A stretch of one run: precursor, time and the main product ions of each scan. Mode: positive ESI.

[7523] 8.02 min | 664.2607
strong (>30%): 136.066 232.089 428.046 524.085 542.084
medium (5-30%): 97.029 406.166 444.122 535.227 664.270

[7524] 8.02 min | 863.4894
strong (>30%): 72.081 652.026 652.367 675.707 676.036 676.376 708.731 709.072 709.405 755.420 755.756 785.097 785.770
medium (5-30%): 240.143 428.052 732.403 737.752 738.092

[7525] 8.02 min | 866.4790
strong (>30%): 72.083 84.047 129.108 143.129 184.088 192.774 211.009 421.044 480.494 670.387 675.707 708.724 709.079 737.737 755.412 756.428 785.443 855.471

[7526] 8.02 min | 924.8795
strong (>30%): 924.870
medium (5-30%): 170.840 182.229 184.082 349.213 418.502 533.405 657.460 697.596 714.940 850.140 856.651 864.356 864.708 866.597 867.475 875.490 918.504

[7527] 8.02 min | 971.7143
strong (>30%): 676.047 708.731 709.057 709.405 755.428 755.760 756.084 785.109 785.435 785.774 786.117
medium (5-30%): 675.703 731.745 732.072 738.077 761.764 804.120 804.778

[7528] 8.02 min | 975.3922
strong (>30%): 180.096 975.393
medium (5-30%): 181.099 971.552 971.666 971.793
weak (<5%): 785.766 971.933 972.047

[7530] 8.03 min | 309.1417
strong (>30%): 76.023 84.045 130.055 142.042 162.028 208.071
medium (5-30%): 59.000 77.033 81.037 97.034 102.061 116.023 117.018 143.045 144.020 163.035 179.062 188.069

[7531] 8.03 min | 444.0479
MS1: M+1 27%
strong (>30%): 152.064
medium (5-30%): 97.032 135.032 184.076 346.061

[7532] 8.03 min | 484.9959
strong (>30%): 84.082 97.032 352.261
medium (5-30%): 58.067 136.063 147.041 152.063 180.069 184.078 184.968 209.062 213.840 222.885 227.070 233.098 351.246 370.272 386.722

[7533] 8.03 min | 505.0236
strong (>30%): 112.043 247.103 485.300
medium (5-30%): 89.095 119.866 129.106 130.039 136.072 143.099 152.057 154.852 173.881 184.080 190.240 230.072 428.014 484.294 487.088

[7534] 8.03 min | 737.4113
strong (>30%): 316.136 387.167 737.413
medium (5-30%): 184.082 227.072 276.129 280.189 317.129 330.141 384.074 459.786 486.235 507.020 647.552 656.066 670.871 692.183 694.385

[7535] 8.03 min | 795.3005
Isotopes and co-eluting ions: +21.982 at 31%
strong (>30%): 601.357 777.284 795.309
medium (5-30%): 70.067 86.098 102.057 184.084 242.127 259.100 404.722 518.205 519.200 535.205 601.230 717.844 737.416 737.718 759.260

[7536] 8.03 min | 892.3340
strong (>30%): 892.337
medium (5-30%): 72.082 184.082 334.111 515.741 546.204 552.661 708.297 795.297 795.464 800.112 886.477 889.593
weak (<5%): 312.675 320.922 321.106 323.389 323.667

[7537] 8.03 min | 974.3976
strong (>30%): 180.092 974.410

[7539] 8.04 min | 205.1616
strong (>30%): 60.082 71.051 83.052 84.083 100.080 110.065 128.075 130.126
medium (5-30%): 41.034 44.052 45.059 48.901 55.054 56.054 58.068 67.057 82.068 143.161

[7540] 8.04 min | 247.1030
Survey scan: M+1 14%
strong (>30%): 136.066
medium (5-30%): 148.069
weak (<5%): 84.047

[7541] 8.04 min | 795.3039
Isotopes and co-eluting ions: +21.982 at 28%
strong (>30%): 136.066 184.080 423.896 479.140 601.361 684.345 795.309
medium (5-30%): 176.062 179.212 182.044 196.220 204.943 297.167 329.264 341.026 368.211 379.198 385.325

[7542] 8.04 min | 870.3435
strong (>30%): 87.058 184.080 186.853 187.842 202.010 204.095 221.978 222.108 242.197 246.214 252.311 273.871 280.754 546.218 623.332 795.488 795.765 870.350

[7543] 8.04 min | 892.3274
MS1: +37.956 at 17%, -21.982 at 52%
strong (>30%): 892.333
weak (<5%): 41.976 199.116 343.952 384.159 471.953 473.163 488.944 582.311 585.452 594.070 608.672 692.868 708.290 772.457 790.892 791.058 869.032

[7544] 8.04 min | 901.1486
strong (>30%): 41.955 44.973 131.921 184.078 394.100 394.700 440.989 489.460 501.139 675.510 727.406 786.697 867.396 892.303 892.459
medium (5-30%): 330.338 331.043 337.720

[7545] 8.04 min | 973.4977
strong (>30%): 180.096 948.747 949.007 971.552 973.489
medium (5-30%): 72.081 136.082 708.750 737.741 755.432 785.101 785.436 785.774 901.154 949.249 969.004 971.666 971.789

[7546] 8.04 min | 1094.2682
strong (>30%): 1094.267
medium (5-30%): 973.428
weak (<5%): 74.006 84.052 150.850 303.313 359.789 447.107 504.192 658.069 734.858 898.729 899.033 899.994 924.135 949.240 969.556 971.167

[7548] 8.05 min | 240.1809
strong (>30%): 53.967 58.066 63.954 69.060 73.032 76.027 82.089 89.041 98.974 101.959 109.016 118.925 134.033 155.873 167.088 180.959 184.118 240.180

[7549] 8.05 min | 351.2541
strong (>30%): 235.976 333.190 351.252
medium (5-30%): 70.069 93.003 109.141 128.099 128.931 130.864 136.938 138.938 140.935 143.028 147.089 156.878 182.885 189.069 192.913

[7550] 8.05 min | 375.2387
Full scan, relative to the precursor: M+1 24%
strong (>30%): 100.079 117.105 228.176 375.234
medium (5-30%): 58.066 70.067 84.085 127.086 169.100 183.116 187.113 246.181 316.159
weak (<5%): 60.083 102.054 110.072 129.106 152.075

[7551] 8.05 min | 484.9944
strong (>30%): 84.085 97.033 352.259 375.245
medium (5-30%): 58.065 59.995 85.085 89.940 98.046 100.080 104.100 117.105 169.105 227.070 231.047 240.180 351.249 370.266

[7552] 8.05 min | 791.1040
strong (>30%): 485.297 791.094
medium (5-30%): 67.957 141.891 184.082 240.897 484.297 600.165 785.101 785.436 785.747 786.405 786.669
weak (<5%): 219.162 227.074 241.083 244.097 290.163

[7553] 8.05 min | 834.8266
strong (>30%): 72.082 86.102 581.223 685.382 780.449 791.082 791.430 834.835
medium (5-30%): 136.064 184.832 190.793 243.024 278.265 293.137 294.722 306.262 307.281 315.802

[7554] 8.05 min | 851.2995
strong (>30%): 851.308
medium (5-30%): 52.042 153.982 163.065 167.001 171.085 184.080 186.042 201.992 202.956 207.913 227.150 283.201 324.178 806.936 834.636 834.831 835.038

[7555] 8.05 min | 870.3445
strong (>30%): 62.047 72.082 204.093 222.104 366.157 380.255 384.165 515.779 516.277 528.212 546.224 708.297 748.157 807.451 834.835 852.346 870.350
medium (5-30%): 182.091

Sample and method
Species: Homo sapiens
Acquired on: ABI Sciex 6600 TripleTOF
Strain: MCF-7
Genotype: wild type
Material: breast cancer cells
This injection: chromatography: Reversed phase; ACQUITY UPLC BEH Amide (100 x 2.1mm,1.7um)
Project: Untargeted metabolomic profile in control and YEATS4 knockdown MCF-7 cells
